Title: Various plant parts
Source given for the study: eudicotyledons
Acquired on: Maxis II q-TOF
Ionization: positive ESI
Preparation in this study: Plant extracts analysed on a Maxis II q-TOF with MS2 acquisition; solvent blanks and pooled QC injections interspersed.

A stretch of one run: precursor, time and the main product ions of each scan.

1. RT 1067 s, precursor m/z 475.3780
<peaks>
[145.031] 5
[177.059] 100
[178.062] 6
[195.070] 94
[196.073] 7
</peaks>

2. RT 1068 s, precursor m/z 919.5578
<peaks>
[441.383] 11
[472.155] 16
[504.193] 10
[522.202] 14
[536.254] 27
[563.275] 19
[564.265] 10
[575.284] 25
[581.269] 11
[591.274] 100
[592.268] 16
[594.294] 12
[609.256] 29
[622.290] 40
[623.291] 12
[641.271] 28
[677.302] 20
[902.571] 22
</peaks>

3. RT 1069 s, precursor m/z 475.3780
<peaks>
[145.032] 5
[177.059] 96
[178.062] 7
[195.070] 100
[196.072] 8
</peaks>

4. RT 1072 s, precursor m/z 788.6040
<peaks>
[81.072] 5
[95.088] 4
[121.102] 3
[133.103] 4
[147.120] 4
[157.105] 5
[159.121] 4
[161.136] 3
[299.281] 6
[317.290] 14
[383.374] 3
[393.360] 18
[394.365] 4
[395.376] 74
[396.379] 14
[411.371] 100
[411.434] 4
[412.374] 22
</peaks>

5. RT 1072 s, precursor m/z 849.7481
<peaks>
[109.103] 2
[121.104] 3
[163.152] 9
[175.151] 3
[177.168] 9
[203.185] 4
[205.200] 4
[217.199] 4
[219.217] 3
[231.217] 6
[245.231] 10
[299.281] 9
[407.376] 29
[408.379] 4
[425.387] 100
[426.388] 16
</peaks>

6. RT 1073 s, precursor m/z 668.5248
<peaks>
[95.087] 3
[99.083] 4
[133.103] 5
[139.115] 4
[149.136] 5
[161.135] 3
[163.151] 5
[173.138] 6
[175.151] 13
[189.168] 5
[191.184] 15
[203.184] 13
[205.200] 15
[217.200] 7
[379.344] 30
[380.350] 5
[397.355] 100
[398.358] 17
</peaks>

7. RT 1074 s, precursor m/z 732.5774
<peaks>
[109.104] 72
[121.101] 44
[135.119] 31
[159.121] 46
[161.135] 89
[181.127] 46
[187.151] 41
[191.184] 33
[203.183] 34
[205.200] 34
[229.195] 31
[425.387] 37
[435.331] 36
[443.392] 36
[453.340] 40
[469.343] 41
[681.562] 100
[682.565] 34
</peaks>

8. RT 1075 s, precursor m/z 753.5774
<peaks>
[135.084] 17
[137.137] 9
[189.168] 21
[201.170] 10
[203.186] 14
[213.167] 9
[219.143] 21
[229.202] 12
[243.215] 10
[277.186] 100
[278.188] 39
[279.198] 12
[295.228] 9
[320.165] 9
[321.159] 9
[407.376] 16
[441.380] 11
[455.401] 17
</peaks>

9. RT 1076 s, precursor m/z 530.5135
<peaks>
[83.087] 8
[95.088] 11
[97.104] 22
[109.103] 11
[111.119] 16
[123.119] 11
[125.136] 11
[137.134] 6
[139.151] 6
[141.130] 6
[165.168] 7
[167.184] 7
[179.183] 9
[417.455] 16
[435.465] 65
[436.470] 11
[495.485] 100
[496.493] 17
</peaks>

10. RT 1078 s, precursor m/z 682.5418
<peaks>
[95.088] 5
[99.047] 5
[109.104] 10
[121.104] 4
[147.121] 8
[149.101] 7
[161.135] 5
[165.132] 10
[171.122] 7
[189.131] 10
[205.199] 6
[207.143] 100
[208.145] 7
[241.149] 22
[393.359] 5
[407.375] 12
[421.393] 6
[441.387] 8
</peaks>

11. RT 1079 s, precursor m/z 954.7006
<peaks>
[93.072] 97
[95.088] 51
[107.088] 65
[109.104] 78
[119.088] 84
[121.104] 94
[131.087] 51
[133.106] 84
[135.120] 54
[145.103] 54
[147.119] 64
[149.136] 52
[159.119] 56
[173.132] 55
[259.211] 100
[261.224] 51
[275.206] 92
[593.466] 58
</peaks>

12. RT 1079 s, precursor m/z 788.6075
<peaks>
[81.073] 5
[95.088] 8
[109.107] 7
[111.118] 5
[121.104] 7
[133.104] 5
[135.119] 8
[145.104] 8
[157.104] 9
[203.187] 5
[231.218] 6
[299.280] 6
[317.290] 12
[393.362] 21
[395.377] 87
[396.376] 15
[411.371] 100
[412.376] 17
</peaks>
